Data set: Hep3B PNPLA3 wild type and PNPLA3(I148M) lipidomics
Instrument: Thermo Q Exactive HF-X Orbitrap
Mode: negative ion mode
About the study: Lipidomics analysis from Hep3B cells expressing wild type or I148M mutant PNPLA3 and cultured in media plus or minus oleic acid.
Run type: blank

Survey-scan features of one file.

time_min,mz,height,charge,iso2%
13.28,1229.2126,4.6e4,-,-
13.28,764.6081,2.2e4,-,-
13.28,436.9496,2.0e4,-,-
13.29,214.2135,2.9e4,-,-
13.31,640.6258,2.9e4,-,-
13.31,210.8838,2.2e4,-,-
13.32,297.0592,3.3e4,-,-
13.32,1027.1631,2.2e4,-,-
13.34,1230.2101,5.1e4,1,62
13.35,1236.1452,3.3e4,1,84
13.35,1543.1102,2.8e4,-,-
13.35,1220.1342,2.2e4,1,-
13.35,1264.1415,2.1e4,1,90
13.35,1485.1423,2.0e4,-,-
13.37,1331.1269,3.7e4,1,-
13.37,1334.1277,3.4e4,1,-
13.40,1542.1120,2.2e4,-,-
13.40,1544.1120,2.1e4,-,-
13.42,243.1601,2.6e4,-,-
13.43,486.0030,2.6e4,-,-
13.45,525.4705,2.2e4,-,-
13.46,692.8564,2.2e4,-,-
13.48,639.1280,2.7e4,-,-
13.48,535.4732,2.0e4,-,-
13.49,271.2282,1.9e4,-,-
13.51,593.5884,2.4e4,-,-
13.51,530.8678,2.1e4,-,-
13.52,1170.2405,5.3e4,-,-
13.52,1169.2397,4.3e4,-,-
13.52,285.2073,2.2e4,-,-
13.54,1171.2394,6.6e4,1,-
13.54,965.1964,5.0e4,-,-
13.54,966.1975,5.0e4,1,-
13.54,650.8687,3.2e4,-,-
13.54,1153.2067,3.1e4,1,90
13.54,823.6245,2.8e4,-,-
13.54,876.1470,2.1e4,-,-
13.54,563.5412,2.0e4,-,-
13.55,815.5628,2.7e4,1,-
13.55,1055.2465,2.0e4,1,101
13.55,566.5600,2.0e4,-,-
13.55,535.4349,2.0e4,-,-
13.58,385.9389,2.2e4,-,-
13.58,577.5571,2.1e4,-,-
13.60,221.1545,2.1e4,-,-
13.60,743.6340,2.0e4,-,-
13.60,248.8906,2.0e4,-,-
13.61,811.5827,3.9e4,-,-
13.61,629.4438,3.2e4,-,-
13.63,666.5100,1.9e4,-,-
13.64,1176.1806,2.9e4,-,-
13.64,1308.1860,2.6e4,-,-
13.64,1279.1010,2.5e4,1,-
13.66,1485.1434,3.2e4,1,-
13.66,673.4799,2.3e4,-,-
13.69,839.6191,3.0e4,-,-
13.69,260.9163,2.3e4,-,-
13.69,686.8398,2.1e4,-,-
13.71,770.5751,3.1e4,-,-
13.71,1177.1787,2.6e4,1,-
13.72,743.1401,3.1e4,-,-
13.72,576.8636,2.1e4,-,-
13.74,685.5064,2.0e4,-,-
13.75,536.8846,2.7e4,-,-
13.75,639.5178,1.9e4,-,-
13.77,1274.1617,4.0e4,-,-
13.77,845.5984,3.9e4,-,-
13.77,778.6382,3.2e4,-,-
13.79,229.9370,2.3e4,-,-
13.79,482.8773,2.3e4,-,-
13.79,441.4223,2.2e4,-,-
13.80,483.4699,2.6e4,-,-
13.80,840.6219,2.3e4,-,-
13.82,1271.1610,5.4e4,1,-
13.82,1275.1591,3.3e4,-,-
13.82,469.4538,2.4e4,-,-
13.83,509.4582,3.2e4,-,-
13.83,1175.1793,2.5e4,-,-
13.85,1157.1696,6.4e4,1,102
13.85,1307.1890,2.5e4,-,-
13.87,1115.2126,5.9e4,1,-
13.87,1161.1655,2.9e4,-,-
13.87,215.1381,2.0e4,-,-
13.88,1117.2128,6.9e4,1,39
13.88,1230.2039,5.7e4,1,53
13.88,1229.2064,4.4e4,-,-
13.88,207.9308,2.9e4,-,-
13.88,497.4398,2.5e4,-,-
13.88,508.4819,2.4e4,-,-
13.90,663.5300,7.2e4,1,-
13.90,1086.1308,4.2e4,1,-
13.90,1085.1299,3.8e4,-,-
13.90,1486.1424,2.9e4,-,-
13.90,1027.1615,2.8e4,-,-
13.90,302.8284,2.5e4,-,-
13.90,212.8811,2.4e4,-,-
13.90,235.0847,2.3e4,-,-
13.91,595.5424,6.2e4,1,-
13.92,543.4996,3.8e4,-,-
13.92,329.2331,2.7e4,-,-
13.92,504.9375,2.6e4,-,-
13.92,500.4392,2.1e4,-,-
13.94,1170.2412,3.6e4,-,-
13.94,362.8756,3.4e4,-,-
13.94,748.6164,3.2e4,-,-
13.94,727.6469,3.0e4,-,-
13.95,274.9770,5.4e4,-,-
13.95,552.5448,3.2e4,-,-
13.95,385.9387,2.7e4,-,-
13.97,1278.1036,4.5e4,-,-
13.97,581.5517,3.7e4,-,-
13.97,1055.2464,3.7e4,-,-
13.97,576.8631,2.9e4,-,-
13.97,349.9573,2.6e4,-,-
13.98,241.0563,7.3e4,-,-
13.98,298.9573,7.0e4,-,-
13.98,326.9724,5.6e4,-,-
13.98,1379.1832,4.7e4,-,-
13.98,209.0667,4.7e4,-,-
13.98,1416.2903,4.3e4,1,-
13.98,1381.1858,3.9e4,-,-
13.98,515.4682,3.7e4,-,-
13.98,1169.2409,3.4e4,-,-
13.98,257.9391,3.3e4,-,-
13.98,242.4977,3.2e4,-,-
13.98,236.1053,3.2e4,-,-
13.98,298.0470,2.3e4,-,-
14.00,230.9860,3.9e4,-,-
14.00,302.8321,3.5e4,-,-
14.00,213.9106,3.4e4,-,-
14.00,550.8648,3.2e4,-,-
14.00,249.0330,2.7e4,-,-
14.00,248.8896,2.2e4,-,-
14.00,299.2592,2.2e4,-,-
14.00,229.0901,2.1e4,-,-
14.01,1363.2033,3.5e4,-,-
14.01,1055.8991,2.7e4,-,-
14.03,673.4804,4.7e4,-,-
14.03,727.6007,2.1e4,-,-
14.05,303.9136,2.8e4,-,-
14.08,1075.8857,2.0e4,-,-
14.09,530.8680,2.4e4,-,-
14.11,825.6339,2.7e4,-,-
14.11,656.8856,2.5e4,-,-
14.12,629.4434,2.7e4,-,-
14.12,1486.1414,2.3e4,-,-
14.12,523.4741,2.0e4,-,-
14.14,1045.8611,3.2e4,-,-
14.14,1273.1604,2.6e4,-,-
14.14,1176.1808,2.2e4,-,-
14.14,469.4262,2.0e4,-,-
14.15,1482.1456,6.3e4,1,-
14.15,1085.1306,3.1e4,-,-
14.15,1087.1289,3.0e4,1,-
14.15,1027.1620,3.0e4,-,-
14.15,1369.1498,2.7e4,1,-
14.15,1025.1634,2.7e4,-,-
14.17,604.8721,2.0e4,-,-
14.19,799.5671,5.5e4,1,-
14.20,702.5844,4.5e4,-,-
14.20,1019.8392,2.6e4,-,-
14.20,430.9289,2.3e4,-,-
14.20,430.0691,2.2e4,-,-
14.22,965.1969,3.0e4,1,78
14.22,1305.2400,3.0e4,-,-
14.22,795.5887,2.9e4,-,-
14.22,733.6073,2.1e4,-,-
14.22,565.5203,2.1e4,-,-
14.22,583.4561,2.1e4,-,-
14.22,461.1163,2.0e4,-,-
14.22,556.5016,2.0e4,-,-
14.23,1169.2395,7.4e4,1,-
14.23,1055.2471,6.1e4,1,95
14.23,1484.1446,5.9e4,1,-
14.23,1481.1447,4.6e4,-,-
14.23,1302.2453,4.6e4,1,-
14.23,1301.2442,3.0e4,-,-
14.23,699.6153,2.2e4,-,-
14.23,280.9668,2.0e4,-,-
14.25,823.6242,2.6e4,-,-
14.25,1008.9014,2.0e4,-,-
14.27,1311.1841,2.5e4,-,-
14.27,1221.1328,2.5e4,-,-
14.27,491.4474,2.1e4,-,-
14.28,214.2246,4.2e4,-,-
14.28,1427.1749,2.7e4,-,-
14.28,272.8608,2.2e4,-,-
14.30,1309.1841,4.4e4,-,-
14.30,1115.2130,3.3e4,1,-
14.30,1634.1606,2.4e4,-,-
14.30,1177.1784,2.3e4,-,-
14.30,536.8844,2.3e4,-,-
14.31,811.5825,4.1e4,-,-
14.31,1147.0967,2.4e4,-,-
14.31,248.8871,2.0e4,-,-
14.31,1229.2064,2.0e4,-,-
14.33,214.2220,3.9e4,-,-
14.33,1175.1786,2.0e4,-,-
14.35,1117.2122,3.0e4,1,-
14.35,1230.2065,2.6e4,-,-
14.36,754.5805,5.5e4,-,-
14.36,657.4751,4.2e4,-,-
14.36,1145.0957,3.1e4,1,-
14.36,563.5412,2.5e4,-,-
14.36,703.5862,2.3e4,-,-
14.36,1353.1899,2.2e4,1,-
14.38,1217.1359,3.4e4,-,-
14.38,217.1122,2.5e4,-,-
14.38,1356.1909,2.5e4,-,-
14.39,329.2335,2.6e4,-,-
14.39,230.9040,2.1e4,-,-
14.41,385.9390,2.4e4,-,-
14.41,599.5627,2.2e4,-,-
14.44,207.9309,2.5e4,-,-
14.46,593.5526,2.2e4,-,-
14.47,721.5861,3.0e4,-,-
14.47,306.9189,2.1e4,-,-
14.49,841.6276,2.3e4,-,-
14.49,1278.1031,2.3e4,1,-
14.50,742.6326,4.0e4,-,-
14.50,686.8396,2.8e4,-,-
14.50,210.8837,2.2e4,-,-
14.52,769.5718,6.6e4,1,-
14.52,1018.8415,2.6e4,-,-
14.55,577.5570,2.1e4,-,-
14.55,595.4560,2.0e4,-,-
14.55,1632.1613,2.0e4,-,-
14.57,799.6098,6.5e4,-,-
14.57,815.5630,3.2e4,-,-
14.57,228.9939,3.0e4,-,-
14.57,242.1761,2.7e4,-,-
14.57,267.0099,2.0e4,-,-
14.58,778.6377,3.1e4,-,-
14.60,815.6049,7.2e4,-,-
14.60,839.6191,4.1e4,-,-
14.60,675.4409,2.0e4,-,-
14.61,748.6165,3.2e4,-,-
14.61,647.4098,3.1e4,-,-
14.61,1633.1597,2.9e4,-,-
14.61,779.5942,2.8e4,-,-
14.61,229.1080,2.2e4,-,-
14.61,566.5601,2.1e4,-,-
14.61,332.9221,2.0e4,-,-
14.63,1220.1340,3.6e4,-,-
14.63,1366.2072,2.6e4,-,-
14.63,212.9988,2.5e4,-,-
14.63,294.1795,2.2e4,-,-
14.64,1308.1849,5.6e4,-,-
14.64,794.6326,5.4e4,-,-
14.64,1573.1923,3.5e4,1,-
14.64,209.0039,2.3e4,-,-
14.64,285.9087,2.2e4,-,-
14.66,861.5932,5.3e4,-,-
14.66,326.1877,2.7e4,-,-
14.66,498.9174,2.2e4,-,-
14.67,486.0027,2.6e4,-,-
14.67,469.4537,2.5e4,-,-
14.69,743.5952,5.9e4,-,-
14.69,297.0590,4.1e4,-,-
14.69,426.4039,2.5e4,-,-
14.70,372.9015,6.6e4,-,-
14.70,535.5099,6.0e4,-,-
14.70,555.4985,3.7e4,-,-
14.71,497.4581,7.2e4,-,-
14.71,302.8302,6.1e4,-,-
14.71,540.5080,5.1e4,-,-
14.71,588.8979,4.9e4,-,-
14.71,245.9836,4.6e4,-,-
14.73,696.5972,6.2e4,-,-
14.73,1218.1363,5.1e4,-,-
14.73,715.6133,5.0e4,-,-
14.73,265.1480,3.5e4,-,-
14.74,643.4788,7.3e4,-,-
14.74,207.0883,5.2e4,-,-
14.74,473.2827,5.2e4,-,-
14.76,242.9944,7.0e4,-,-
14.76,721.5411,6.6e4,1,-
14.76,609.8321,6.3e4,-,-
14.77,479.4472,6.0e4,-,-
14.77,455.4109,4.1e4,-,-
14.77,721.5836,3.7e4,-,-
14.80,1484.1423,5.5e4,1,-
14.82,727.6008,2.9e4,-,-
14.83,493.4630,6.6e4,-,-
14.83,1007.8981,3.5e4,-,-
14.83,469.4534,3.4e4,-,-
14.85,225.0250,6.8e4,-,-
14.85,209.0668,4.5e4,-,-
14.85,228.9938,3.3e4,-,-
14.85,650.8683,3.2e4,-,-
14.85,571.4976,3.1e4,-,-
14.87,241.0564,5.9e4,-,-
14.87,245.9834,5.7e4,-,-
14.87,618.8522,4.1e4,-,-
14.87,242.1760,3.6e4,-,-
14.88,314.1123,6.1e4,-,-
14.88,692.8561,3.4e4,-,-
14.88,217.1121,2.9e4,-,-
14.88,400.9095,2.8e4,-,-
14.88,258.9172,2.2e4,-,-
14.89,362.8756,3.5e4,-,-
14.92,509.4591,2.0e4,-,-
14.94,695.5044,3.7e4,1,-
14.94,1302.2445,2.9e4,-,-
14.94,1378.2614,2.3e4,-,-
14.94,430.9288,2.3e4,-,-
14.94,497.4397,2.3e4,-,-
14.94,215.0923,2.1e4,-,-
14.94,484.4456,2.0e4,-,-
14.96,1279.0999,2.2e4,-,-
14.96,604.8719,2.2e4,-,-
14.99,218.9860,2.3e4,-,-
14.99,1377.2628,2.1e4,-,-
15.02,221.1545,2.8e4,-,-
15.02,207.9309,2.3e4,-,-
15.04,209.0038,2.0e4,-,-
15.04,336.9419,2.0e4,-,-
15.05,743.6340,2.4e4,-,-
15.05,280.8984,2.2e4,-,-
15.05,1019.8412,2.1e4,-,-
15.08,1141.8431,3.3e4,-,-
15.08,359.0709,2.5e4,-,-
15.10,1217.1356,6.1e4,1,-
15.10,362.9416,3.9e4,-,-
15.10,297.0592,3.2e4,-,-
15.10,486.0031,2.3e4,-,-
15.10,1458.2019,2.1e4,-,-
15.10,608.8942,2.1e4,-,-
15.10,396.8910,2.0e4,-,-
15.11,812.5855,2.6e4,-,-
15.11,673.4803,2.3e4,-,-
15.11,1296.2204,2.0e4,-,-
15.13,227.9816,3.0e4,-,-
15.13,647.4098,2.7e4,-,-
15.13,1576.1922,2.4e4,-,-
15.14,823.6240,2.3e4,-,-
15.16,1571.1939,3.8e4,-,-
15.16,367.9067,3.0e4,-,-
15.16,440.4190,2.6e4,-,-
15.17,825.6337,3.1e4,-,-
15.17,576.8635,2.2e4,-,-
15.17,511.4974,2.1e4,-,-
15.21,214.2301,3.8e4,-,-
15.21,770.5752,3.6e4,-,-
15.22,1573.1955,5.9e4,-,-
15.22,1187.2542,2.6e4,1,100
15.22,402.9848,2.3e4,-,-
15.24,1301.2457,6.4e4,1,-
15.24,657.4752,3.9e4,-,-
15.24,778.6378,2.9e4,-,-
15.24,229.1444,2.4e4,-,-
15.24,595.4556,2.1e4,-,-
15.25,371.0097,3.9e4,-,-
15.25,508.8765,3.0e4,-,-
15.25,795.5882,2.9e4,-,-
15.25,795.6348,2.8e4,-,-
15.25,301.1002,2.5e4,-,-
15.25,504.9367,2.5e4,-,-
15.25,430.0693,2.5e4,-,-
15.25,299.2592,2.4e4,-,-
15.25,1632.1618,2.2e4,1,-
15.27,1574.1937,5.3e4,1,-
15.27,1572.1943,5.0e4,-,-
15.27,1142.8460,3.2e4,-,-
15.29,839.6192,4.0e4,-,-
15.29,696.5075,2.4e4,-,-
15.29,1453.2657,2.2e4,-,-
15.29,248.8863,2.2e4,-,-
15.29,1461.2029,2.0e4,-,-
15.30,210.9688,2.9e4,-,-
15.30,233.1545,2.6e4,-,-
15.30,800.6127,2.3e4,-,-
15.33,744.5978,2.7e4,-,-
15.35,753.5772,2.9e4,-,-
15.35,1460.2009,2.7e4,-,-
15.35,687.4667,2.3e4,-,-
15.35,559.4404,2.3e4,-,-
15.35,572.8533,2.1e4,-,-
15.35,290.8657,2.0e4,-,-
15.36,214.2299,4.4e4,-,-
15.36,1634.1599,2.2e4,-,-
15.36,249.0309,2.0e4,-,-
15.38,845.5978,3.6e4,-,-
15.38,611.4868,2.2e4,-,-
15.38,499.1562,2.1e4,-,-
15.38,1451.2703,2.0e4,-,-
15.39,675.4410,2.3e4,-,-
15.39,629.4439,2.2e4,-,-
15.41,861.5928,4.2e4,-,-
15.41,262.9762,3.2e4,-,-
15.41,472.0821,2.1e4,-,-
15.42,718.5751,2.3e4,-,-
15.44,1097.8607,3.4e4,-,-
15.44,407.1690,2.0e4,-,-
15.46,488.8937,2.2e4,-,-
15.47,811.5825,4.4e4,-,-
15.47,1045.8607,3.7e4,-,-
15.49,840.6218,2.5e4,-,-
15.50,1218.1366,6.5e4,-,-
15.50,275.0764,4.6e4,-,-
